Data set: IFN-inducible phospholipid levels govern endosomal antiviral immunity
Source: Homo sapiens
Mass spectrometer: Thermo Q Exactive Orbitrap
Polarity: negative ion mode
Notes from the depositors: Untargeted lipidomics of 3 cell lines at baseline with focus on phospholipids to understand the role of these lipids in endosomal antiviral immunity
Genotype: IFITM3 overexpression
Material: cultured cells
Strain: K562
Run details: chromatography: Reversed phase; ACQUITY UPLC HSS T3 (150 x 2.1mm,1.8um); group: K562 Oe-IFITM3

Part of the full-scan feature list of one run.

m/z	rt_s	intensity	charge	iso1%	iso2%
265.218	531	4.4e3	-	-	-
183.077	531	4.3e3	-	-	-
447.298	532	6.3e3	-	-	-
461.314	532	5.1e3	-	-	-
211.920	532	4.7e3	-	-	-
448.139	532	4.5e3	-	-	-
397.161	532	4.2e3	-	-	-
650.368	532	7.3e3	-	-	-
636.353	532	6.2e3	-	-	-
470.270	532	4.8e3	-	-	-
847.630	532	4.7e3	-	-	-
255.161	532	4.6e3	-	-	-
524.335	532	4.5e3	-	-	-
158.090	532	4.1e3	-	-	-
309.281	532	3.9e3	-	-	-
585.354	533	1.2e4	-	-	-
495.141	533	4.8e3	-	-	-
353.308	533	4.6e3	-	-	-
182.989	534	5.1e3	-	-	-
158.979	534	4.4e3	-	-	-
656.193	534	4.0e3	-	-	-
255.247	534	6.3e3	-	-	-
410.249	534	4.8e3	-	-	-
422.082	535	4.9e3	-	-	-
160.979	535	4.1e3	-	-	-
520.179	535	3.8e3	-	-	-
150.056	535	3.8e3	-	-	-
158.939	535	4.7e3	-	-	-
238.969	535	3.9e3	-	-	-
221.082	535	3.7e3	-	-	-
189.017	536	5.3e3	-	-	-
403.197	536	4.6e3	-	-	-
242.185	536	4.1e3	-	-	-
397.150	536	5.5e3	-	-	-
222.952	536	5.1e3	-	-	-
186.122	536	4.1e3	-	-	-
655.446	537	1.9e4	-	-	-
580.214	537	6.3e3	-	-	-
557.205	537	5.3e3	-	-	-
533.194	537	4.2e3	-	-	-
